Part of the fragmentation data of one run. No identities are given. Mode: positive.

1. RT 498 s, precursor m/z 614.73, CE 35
283.13:62.1
307.50:39.1
381.18:70.0
447.42:100.0
455.05:43.6
484.27:56.7
521.37:82.6
532.77:47.9

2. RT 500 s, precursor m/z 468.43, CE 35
202.95:41.9
204.22:6.9
257.17:14.8
259.14:6.4
356.66:34.8
399.96:10.2
405.33:27.7
422.87:100.0
424.40:4.5
427.00:13.8
434.95:10.3
441.22:9.7
452.36:6.8

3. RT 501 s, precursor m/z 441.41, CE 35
222.84:30.2
255.15:25.9
257.27:100.0
269.16:47.7
325.01:28.1
346.71:25.8
353.02:24.9
395.13:75.4
399.84:46.8
413.23:15.5
423.27:32.2

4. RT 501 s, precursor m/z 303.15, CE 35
257.08:100.0

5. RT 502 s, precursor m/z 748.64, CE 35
546.23:87.4
678.92:100.0
686.17:52.2
705.01:63.6
729.73:93.1

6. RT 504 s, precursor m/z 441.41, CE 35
133.09:9.5
189.15:17.9
203.18:16.9
257.25:39.4
284.22:12.6
317.03:26.4
393.62:24.3
399.77:11.6
423.23:100.0

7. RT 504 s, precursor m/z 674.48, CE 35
408.04:74.3
610.09:100.0
657.57:25.1

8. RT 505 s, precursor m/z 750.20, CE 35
732.30:100.0

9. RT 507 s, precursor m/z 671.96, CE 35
223.09:29.4
406.08:100.0
469.33:50.1
572.16:22.4
608.51:38.2
653.61:29.2

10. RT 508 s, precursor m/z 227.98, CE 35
186.83:100.0
210.03:3.2

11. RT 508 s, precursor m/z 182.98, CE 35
141.78:100.0
164.94:2.1
174.05:10.4

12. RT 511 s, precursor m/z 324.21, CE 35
212.07:3.4
268.10:100.0

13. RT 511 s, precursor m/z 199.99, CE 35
158.87:100.0
176.87:2.8
182.01:5.4

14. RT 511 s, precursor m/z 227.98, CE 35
186.87:100.0
210.04:4.0

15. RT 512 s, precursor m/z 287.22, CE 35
106.84:3.1
114.98:5.9
124.92:7.7
134.81:4.5
145.07:3.0
149.12:10.8
162.71:4.2
174.81:6.5
187.04:10.9
199.15:13.4
210.08:8.7
211.25:5.9
212.21:3.1
212.96:4.3
215.15:8.1
222.06:6.3
222.82:12.1
225.01:13.0
229.24:14.4
237.10:9.7
238.49:12.3
245.26:3.4
245.87:10.0
246.82:9.6
249.02:5.2
268.00:3.9
269.17:100.0
270.28:8.0

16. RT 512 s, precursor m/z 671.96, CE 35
463.09:86.1
651.95:100.0

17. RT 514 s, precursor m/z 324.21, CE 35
212.11:3.8
268.11:100.0

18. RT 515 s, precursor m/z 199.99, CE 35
97.02:2.2
158.77:100.0
176.57:2.7
181.96:2.9

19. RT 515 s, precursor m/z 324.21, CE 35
268.06:24.3
269.18:100.0
307.09:5.6

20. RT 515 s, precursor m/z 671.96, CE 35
559.97:74.3
626.09:70.4
653.38:100.0
654.30:82.3

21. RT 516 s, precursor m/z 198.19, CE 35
66.84:16.1
68.93:40.4
70.89:6.3
71.85:18.1
78.83:18.8
80.91:44.4
82.96:66.2
85.87:19.7
92.97:40.1
94.84:38.5
95.82:7.6
96.86:100.0
99.23:5.7
100.04:29.3
106.98:51.4
109.05:13.1
110.84:28.2
113.95:21.3
120.98:36.2
125.02:13.4
127.97:21.8
135.05:8.0
137.99:8.0
139.09:9.9
156.10:11.8
156.82:18.3
163.09:21.4
180.06:27.2

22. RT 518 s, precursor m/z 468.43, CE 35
203.16:100.0
257.12:9.2
262.19:34.3
269.51:12.0
382.45:37.1
386.21:42.6
405.10:35.2
421.37:35.2
422.05:20.4
427.10:19.6
449.86:25.1
450.72:25.0

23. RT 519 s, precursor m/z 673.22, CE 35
289.15:15.2
488.59:47.8
586.86:17.6
627.42:30.6
629.35:17.6
644.67:26.1
654.78:100.0

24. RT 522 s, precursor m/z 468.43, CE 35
203.17:100.0
226.23:18.4
297.22:15.7
364.01:20.3
422.14:29.5
423.25:34.2
424.09:14.8
427.84:12.9
431.99:23.1
441.52:15.7
459.95:47.1

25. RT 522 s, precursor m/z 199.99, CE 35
158.85:100.0
181.86:6.8

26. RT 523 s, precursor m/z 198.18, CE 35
66.84:17.6
68.89:48.7
70.88:21.1
71.87:24.9
78.96:23.4
80.84:37.4
82.91:100.0
85.14:14.2
85.88:20.1
90.90:11.8
92.93:29.2
94.91:48.2
96.32:12.1
96.98:80.5
99.96:32.7
106.31:16.6
106.93:62.0
110.99:35.6
113.92:37.1
121.02:48.6
123.08:15.2
124.95:26.4
127.97:25.2
135.05:15.0
139.07:12.7
156.91:18.9
163.02:20.2
180.04:25.5

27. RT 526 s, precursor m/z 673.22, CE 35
626.70:47.3
657.73:100.0

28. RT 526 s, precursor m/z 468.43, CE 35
186.03:15.5
203.35:49.4
257.17:12.5
304.13:25.8
333.01:14.5
345.60:19.6
369.85:89.8
408.69:26.0
423.22:9.2
450.14:89.6
451.12:100.0
468.61:14.4

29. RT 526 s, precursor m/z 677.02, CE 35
659.40:100.0

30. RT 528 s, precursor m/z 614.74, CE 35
239.98:71.7
262.92:74.2
355.80:45.0
440.82:45.7
551.12:35.4
569.17:80.6
595.89:100.0

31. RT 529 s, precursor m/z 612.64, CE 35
240.04:71.4
305.21:33.0
393.05:40.8
485.41:89.4
513.02:100.0
523.45:74.1
576.49:26.4
578.85:76.7
583.91:98.0

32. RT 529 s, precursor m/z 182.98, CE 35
141.77:100.0
164.93:2.4
173.99:3.3

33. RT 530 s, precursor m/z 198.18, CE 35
68.88:40.1
70.94:10.7
71.87:17.4
78.86:22.7
80.85:49.6
82.99:80.9
85.94:19.2
92.91:25.6
94.93:51.7
96.09:14.0
96.94:100.0
99.97:31.5
106.95:58.9
108.92:11.6
110.95:33.3
113.98:28.9
121.00:51.0
124.04:11.1
124.97:20.9
128.01:29.4
135.01:15.3
137.93:8.3
141.96:12.7
156.15:11.1
156.96:14.7
163.19:9.4
180.02:37.8
181.07:8.6

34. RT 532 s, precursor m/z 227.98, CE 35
186.82:100.0
198.08:6.1
210.16:4.7

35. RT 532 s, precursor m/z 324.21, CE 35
212.11:2.5
213.11:2.7
268.14:29.0
269.12:100.0
269.82:3.0

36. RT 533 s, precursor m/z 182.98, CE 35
104.93:2.0
141.76:100.0
174.04:2.1

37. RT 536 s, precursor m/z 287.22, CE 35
86.73:4.9
111.13:5.0
115.93:4.1
119.24:4.8
123.15:4.8
163.01:10.6
177.12:12.8
186.96:5.7
196.12:7.5
198.96:20.1
203.02:4.3
213.24:100.0
215.14:5.2
222.88:4.9
225.02:15.8
227.27:4.2
230.20:9.0
231.62:5.4
234.22:5.3
240.92:7.9
243.40:7.5
245.78:11.0
257.12:4.5
259.18:9.9
269.01:79.5
269.85:6.7
277.64:11.4
278.38:27.2

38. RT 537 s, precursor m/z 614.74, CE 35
307.29:34.9
318.92:66.1
332.11:81.5
371.43:74.5
439.03:56.4
568.20:74.7
582.97:48.9
597.71:100.0
605.68:51.3

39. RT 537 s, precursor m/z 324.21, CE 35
211.98:2.1
268.18:27.5
269.12:100.0
307.22:3.0

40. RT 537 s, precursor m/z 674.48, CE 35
542.22:69.5
610.48:79.0
628.55:100.0

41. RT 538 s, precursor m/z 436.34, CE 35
390.03:10.2
391.12:100.0
395.54:3.3
409.01:4.7
418.17:4.9

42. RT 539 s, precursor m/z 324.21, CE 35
212.08:2.6
268.10:100.0

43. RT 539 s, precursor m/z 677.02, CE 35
436.78:100.0
630.55:73.2

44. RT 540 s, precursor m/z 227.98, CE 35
186.87:100.0
197.99:6.5
200.14:2.2
209.39:3.3
210.15:6.1

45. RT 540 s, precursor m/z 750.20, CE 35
685.85:81.5
732.23:100.0

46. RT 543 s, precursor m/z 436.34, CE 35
148.71:2.3
278.88:3.7
391.06:100.0
421.39:3.0

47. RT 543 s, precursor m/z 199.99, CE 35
158.88:100.0
182.00:6.9

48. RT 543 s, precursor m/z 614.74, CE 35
327.37:46.8
456.00:100.0
565.71:21.3
597.27:91.7
606.63:38.7

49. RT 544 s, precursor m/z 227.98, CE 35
111.96:2.5
157.06:2.3
186.83:100.0
198.09:4.4
200.08:2.4
210.05:9.8

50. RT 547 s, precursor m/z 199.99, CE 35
158.87:100.0
181.88:6.0

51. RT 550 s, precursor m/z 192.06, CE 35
88.06:3.2
119.01:35.1
124.01:2.9
132.06:8.6
135.20:4.6
135.88:15.4
147.88:3.9
150.81:100.0
156.03:21.3
163.94:25.6
169.02:3.8
171.17:42.2
172.50:3.6
173.87:34.2
175.03:7.0
176.92:8.3
179.72:7.3
180.34:12.0
183.65:2.8
185.19:3.5

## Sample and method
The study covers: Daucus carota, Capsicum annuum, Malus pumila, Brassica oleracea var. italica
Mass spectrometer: LTQ-FT (Thermo Fisher Scientific)
Sample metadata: organism: Cucurbita maxima; tissue: fruit; isolate: KDRI2022_SE62_KP014
Project: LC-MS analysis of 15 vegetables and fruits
